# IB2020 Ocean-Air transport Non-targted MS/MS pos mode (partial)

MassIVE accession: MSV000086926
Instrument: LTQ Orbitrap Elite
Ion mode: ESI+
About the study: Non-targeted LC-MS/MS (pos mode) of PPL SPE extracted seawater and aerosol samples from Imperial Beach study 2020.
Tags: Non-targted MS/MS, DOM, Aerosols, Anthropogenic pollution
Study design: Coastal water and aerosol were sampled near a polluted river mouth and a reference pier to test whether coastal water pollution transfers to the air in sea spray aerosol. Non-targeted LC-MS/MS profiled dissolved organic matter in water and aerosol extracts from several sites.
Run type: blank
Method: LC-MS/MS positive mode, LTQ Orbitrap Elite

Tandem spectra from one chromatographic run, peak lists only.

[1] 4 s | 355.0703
       M/Z I(rel) [%]
=====================
    50.944          3
    65.895          4
    91.057        100
   114.073          9
   164.086          5
   184.957          5
   202.886          5
   268.978         30
   272.228          5
   285.009         83
   286.988         25
   303.020         47
   305.000          6
   355.070         80

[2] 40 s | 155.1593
       M/Z I(rel) [%]
=====================
    90.947          2
    91.054         16
    92.060         26
   108.958          2
   113.963         13
   116.966          2
   121.098         74
   131.974         21
   155.159        100

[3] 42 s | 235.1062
       M/Z I(rel) [%]
=====================
   111.053         17
   151.039         47
   211.900          1
   229.927          2
   235.106        100

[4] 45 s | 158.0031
       M/Z I(rel) [%]
=====================
    97.007         16
   106.992         21
   125.002        100
   129.977          3
   130.008          4
   143.013          2
   147.989          4
   148.019          7
   158.003          9

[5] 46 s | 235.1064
       M/Z I(rel) [%]
=====================
   111.053         16
   113.963          3
   131.974          6
   151.039         49
   207.055          1
   229.927          3
   235.106        100

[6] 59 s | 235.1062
       M/Z I(rel) [%]
=====================
   111.053         18
   113.963          2
   131.974          3
   151.039         47
   163.027          2
   181.038          1
   189.043          1
   207.031          1
   207.054         10
   225.064          2
   229.926          1
   235.106        100

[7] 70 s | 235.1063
       M/Z I(rel) [%]
=====================
   111.053         17
   113.964          2
   131.974          2
   151.039         47
   229.929          2
   235.106        100

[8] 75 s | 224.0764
       M/Z I(rel) [%]
=====================
   116.966         28
   138.986          2
   139.982         30
   142.981         13
   155.974         10
   156.997        100
   157.992          3
   159.013         18
   174.992          3
   177.956          8
   182.029          7
   185.028          9
   197.028         20
   199.044         72
   200.972         14
   201.059         17
   224.075          7

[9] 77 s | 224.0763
       M/Z I(rel) [%]
=====================
    97.084          3
   116.966         29
   139.982         33
   142.981          9
   153.959          7
   155.975         10
   156.997        100
   157.993          2
   158.977          3
   159.013         20
   177.957         12
   182.029          9
   183.014          5
   185.027          9
   188.108          2
   197.029         19
   199.044         65
   200.972         18
   201.059         18
   217.850          2
   224.078          8

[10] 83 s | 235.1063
       M/Z I(rel) [%]
=====================
   111.053         17
   113.963          1
   131.974          1
   151.039         43
   235.106        100

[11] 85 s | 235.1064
       M/Z I(rel) [%]
=====================
   111.053         14
   113.964          2
   131.974          2
   151.039         46
   229.927          1
   235.106        100

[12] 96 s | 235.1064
       M/Z I(rel) [%]
=====================
   111.053         16
   113.964          1
   131.974          1
   151.039         44
   207.053          1
   211.927          1
   235.106        100

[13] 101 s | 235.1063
       M/Z I(rel) [%]
=====================
   111.053         15
   131.974          1
   151.039         49
   207.032          1
   229.929          2
   235.106        100

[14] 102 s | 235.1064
       M/Z I(rel) [%]
=====================
    66.077          1
   111.053         15
   131.974          1
   132.997          1
   151.039         42
   211.085          1
   229.928          1
   235.106        100

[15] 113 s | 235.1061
       M/Z I(rel) [%]
=====================
   111.053         17
   113.963          1
   131.973          2
   151.039         46
   225.155          1
   229.928          1
   235.106        100

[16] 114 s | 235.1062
       M/Z I(rel) [%]
=====================
   111.053         15
   131.974          1
   151.039         48
   229.928          1
   235.106        100

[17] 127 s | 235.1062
       M/Z I(rel) [%]
=====================
   111.053         17
   131.973          1
   151.039         49
   197.830          1
   207.055          1
   235.105        100

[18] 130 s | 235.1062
       M/Z I(rel) [%]
=====================
   111.053         15
   131.974          1
   151.039         47
   207.053          1
   229.928          1
   235.106        100

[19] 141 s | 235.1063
       M/Z I(rel) [%]
=====================
   111.053         18
   151.039         46
   153.964          1
   207.054          1
   229.928          1
   235.106        100

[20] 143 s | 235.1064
       M/Z I(rel) [%]
=====================
   111.053         17
   131.974          1
   151.039         46
   207.053          1
   235.106        100

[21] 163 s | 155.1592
       M/Z I(rel) [%]
=====================
    91.054         15
    92.060         27
   121.098         74
   155.159        100

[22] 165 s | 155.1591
       M/Z I(rel) [%]
=====================
    91.054         15
    92.060         27
   121.098         73
   155.159        100

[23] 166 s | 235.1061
       M/Z I(rel) [%]
=====================
   111.053         18
   131.974          2
   151.039         48
   207.053          1
   235.106        100

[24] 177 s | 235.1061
       M/Z I(rel) [%]
=====================
   111.053         18
   151.039         51
   229.928          1
   235.106        100

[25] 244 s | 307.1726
       M/Z I(rel) [%]
=====================
   185.136        100
   186.140          8
   307.173         75

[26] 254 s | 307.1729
       M/Z I(rel) [%]
=====================
   185.136        100
   186.140          8
   307.173         81

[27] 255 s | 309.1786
       M/Z I(rel) [%]
=====================
    85.084          1
   153.110          1
   185.136         25
   186.140         31
   187.142         33
   277.153          1
   309.178        100

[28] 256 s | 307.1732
       M/Z I(rel) [%]
=====================
   185.136        100
   186.140          6
   307.173         87

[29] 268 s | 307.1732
       M/Z I(rel) [%]
=====================
   185.136        100
   219.135          5
   307.175         91

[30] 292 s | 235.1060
       M/Z I(rel) [%]
=====================
   111.053         17
   151.039         47
   164.102          1
   235.106        100

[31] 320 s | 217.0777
       M/Z I(rel) [%]
=====================
    51.896          3
    53.924          3
    69.898          3
    70.892          3
    80.948          3
    82.060          3
   120.162          3
   121.003          3
   129.920          3
   161.107          6
   174.896          3
   189.851          3
   193.890          4
   217.077        100

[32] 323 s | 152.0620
       M/Z I(rel) [%]
=====================
   103.054          1
   104.057          1
   127.055          1
   128.057          1
   145.065          2
   146.068          1
   152.062        100

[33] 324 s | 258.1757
       M/Z I(rel) [%]
=====================
   167.072          6
   167.084         41
   168.089         71
   169.092        100

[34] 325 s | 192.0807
       M/Z I(rel) [%]
=====================
   152.058          3
   167.081          4
   168.977         10
   169.064         34
   192.080        100

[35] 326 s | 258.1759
       M/Z I(rel) [%]
=====================
    66.981          4
    97.130          2
   101.060          4
   129.054          5
   152.052          6
   152.064          3
   167.085         30
   168.089         77
   169.092        100
   191.810          2
   203.021          5
   203.057          2
   221.033          2
   242.021          2

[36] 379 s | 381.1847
       M/Z I(rel) [%]
=====================
    99.956          2
   123.041          4
   163.072          3
   177.088          3
   179.067          3
   179.104         77
   181.083          4
   193.082          4
   195.099          4
   205.979          2
   209.078         58
   221.114          3
   223.094         71
   233.151         22
   249.110          2
   259.167          3
   275.161          5
   293.171          2
   303.158          3
   307.151         13
   321.165         14
   381.188        100

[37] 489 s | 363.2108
       M/Z I(rel) [%]
=====================
    59.051          4
    66.038          4
   153.827          3
   180.165          4
   275.198         30
   301.212          7
   303.157          6
   305.208          6
   345.205         20
   363.214        100

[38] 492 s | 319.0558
       M/Z I(rel) [%]
=====================
    95.071          1
   100.075         10
   154.030          2
   155.037          5
   187.009         42
   188.017          8
   205.021          2
   218.982          1
   255.113         10
   319.057        100

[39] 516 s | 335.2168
       M/Z I(rel) [%]
=====================
    63.883          2
    71.099          2
    73.057          2
   101.055          2
   123.081          3
   137.867          2
   183.839          2
   211.205          2
   227.148          2
   232.154          2
   247.203         18
   251.720          2
   264.055          2
   273.219          7
   275.074          3
   277.142          4
   289.214          3
   305.086          4
   317.208         23
   323.841          2
   335.218        100

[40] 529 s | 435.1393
       M/Z I(rel) [%]
=====================
   104.139          3
   177.122          3
   188.180          3
   193.776          3
   207.098          5
   231.249          3
   260.025          3
   319.186          3
   321.201          6
   322.898          3
   347.253          3
   351.066          6
   361.234          3
   369.079          5
   375.250          7
   377.229          7
   389.106         16
   394.110         11
   407.118         61
   412.123        100
   430.133         83
   435.136         10

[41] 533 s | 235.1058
       M/Z I(rel) [%]
=====================
   111.053         21
   151.039         54
   152.042          3
   235.106        100

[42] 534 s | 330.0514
       M/Z I(rel) [%]
=====================
   289.023          4
   307.035         79
   325.046        100
   330.051         19

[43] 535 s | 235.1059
       M/Z I(rel) [%]
=====================
   111.054         16
   151.039         44
   235.106        100

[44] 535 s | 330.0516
       M/Z I(rel) [%]
=====================
   289.023          4
   307.035         59
   325.046        100
   330.051         13

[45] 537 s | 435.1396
       M/Z I(rel) [%]
=====================
   243.047          2
   351.069          2
   369.081          6
   371.095          3
   389.107         15
   394.111         11
   407.118         54
   412.123        100
   430.134         81
   435.139         16

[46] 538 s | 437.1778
       M/Z I(rel) [%]
=====================
   191.037          4
   205.052          7
   207.031          3
   207.990          3
   221.047          3
   232.076          5
   233.083         14
   246.092          9
   247.098         10
   273.114          3
   274.121          3
   311.151          5
   316.158          3
   329.163          3
   334.167         42
   352.177          5
   357.181          5
   391.106          5
   396.113          7
   409.118         17
   414.123         50
   432.134        100

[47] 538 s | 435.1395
       M/Z I(rel) [%]
=====================
   351.071          3
   369.082          5
   371.094          3
   389.107         20
   394.111         10
   407.118         72
   412.123        100
   430.134         74
   435.139         17

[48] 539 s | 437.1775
       M/Z I(rel) [%]
=====================
   191.036          6
   207.030          3
   218.059          4
   219.067          8
   232.076         14
   233.083         31
   246.091         13
   247.100          5
   249.077          3
   273.113          3
   274.123          6
   313.040          3
   334.167         25
   352.178          5
   353.071          4
   357.181          3
   391.104          3
   396.108          6
   408.118          4
   409.117         27
   414.122         44
   432.134        100

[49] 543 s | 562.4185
       M/Z I(rel) [%]
=====================
    75.076          3
    83.893          3
    91.000          4
   100.133          3
   105.946          4
   107.890          3
   117.844          3
   151.126          3
   155.068          3
   167.801          3
   281.805          4
   351.321          3
   363.225         24
   375.296         18
   458.729          3
   562.419        100

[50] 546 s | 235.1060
       M/Z I(rel) [%]
=====================
   111.053         16
   151.039         45
   235.106        100

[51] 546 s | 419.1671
       M/Z I(rel) [%]
=====================
    59.014         21
    73.895         22
    81.879         26
    88.961         23
    94.029         24
   108.897         23
   110.064         30
   148.181         24
   235.150         23
   253.909         24
   319.226         24
   359.215         49
   359.253         26
   361.235        100
   391.147         95
   409.155         50

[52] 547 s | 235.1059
       M/Z I(rel) [%]
=====================
   111.053         16
   151.039         45
   235.106        100

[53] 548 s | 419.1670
       M/Z I(rel) [%]
=====================
    50.072         23
    58.961         20
    72.970         22
    93.062         22
   106.895         24
   119.025         26
   134.172         23
   207.124         22
   247.785         24
   257.064         23
   339.743         23
   340.396         25
   361.234        100
   391.148         54
   400.670         23

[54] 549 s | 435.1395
       M/Z I(rel) [%]
=====================
   367.067          3
   369.080         13
   371.102          3
   375.251          4
   377.230          2
   377.267          3
   387.091          2
   388.059          2
   389.107         30
   394.111          2
   407.118        100
   412.123         25
   425.128          2
   430.134         19
   435.137          2

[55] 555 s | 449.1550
       M/Z I(rel) [%]
=====================
    97.123          3
   128.832          2
   137.924          2
   152.845          2
   232.212          2
   291.156          3
   305.249          2
   318.248          2
   319.225          6
   334.014          3
   365.085          3
   369.079          3
   383.096         16
   385.367          2
   401.106          3
   403.122         21
   408.124          9
   421.133        100
   426.138         74
   439.140          4
   444.149         66
   449.155         10

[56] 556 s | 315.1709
       M/Z I(rel) [%]
=====================
   114.961          4
   115.968          2
   153.102          4
   154.109         48
   155.112          3
   170.086         88
   171.089          6
   181.087          2
   186.165          4
   315.171        100

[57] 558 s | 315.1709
       M/Z I(rel) [%]
=====================
   114.961          4
   153.102          4
   154.109         42
   155.112          3
   170.086         80
   171.089          6
   181.087          2
   186.165          4
   315.171        100

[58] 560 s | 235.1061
       M/Z I(rel) [%]
=====================
   111.053         16
   151.039         45
   235.106        100

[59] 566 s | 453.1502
       M/Z I(rel) [%]
=====================
   193.032          3
   205.032          4
   207.047         10
   223.043          3
   247.041         10
   248.086         14
   249.094         25
   261.057          9
   262.102         12
   263.109          6
   275.072          8
   290.131          6
   314.885          4
   329.051          4
   348.183          3
   350.177         29
   368.188          5
   412.130          5
   425.129         12
   430.135         30
   448.145        100
   453.151         10

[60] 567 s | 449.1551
       M/Z I(rel) [%]
=====================
   365.087          2
   367.099          2
   381.079          2
   383.097         10
   401.107          2
   403.123         23
   408.128          8
   421.134        100
   426.139         67
   444.150         56
   449.155          7

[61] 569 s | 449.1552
       M/Z I(rel) [%]
=====================
   367.100          3
   383.097         15
   385.111          2
   401.109          3
   403.123         27
   408.127          4
   421.133        100
   426.139         32
   444.149         23
   449.153          3

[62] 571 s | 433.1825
       M/Z I(rel) [%]
=====================
    71.983         12
    75.952         14
    93.973         12
   111.924         12
   119.007         12
   125.831         12
   135.056         13
   175.107         14
   180.173         12
   199.073         27
   235.276         13
   277.043         12
   345.273         69
   375.251         38
   392.190         13
   403.191         19
   405.164         74
   415.272        100
   423.173         40

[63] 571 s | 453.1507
       M/Z I(rel) [%]
=====================
   137.096         10
   220.055         55
   221.063         38
   232.077         12
   233.062         13
   234.071         84
   235.079         13
   248.087         18
   261.095         12
   290.133         14
   301.020         38
   313.020         52
   314.883         26
   315.037         20
   327.036         20
   341.052         16
   355.066         46
   369.079         24
   378.082         10
   425.130        100
   430.137         26
   448.144         70
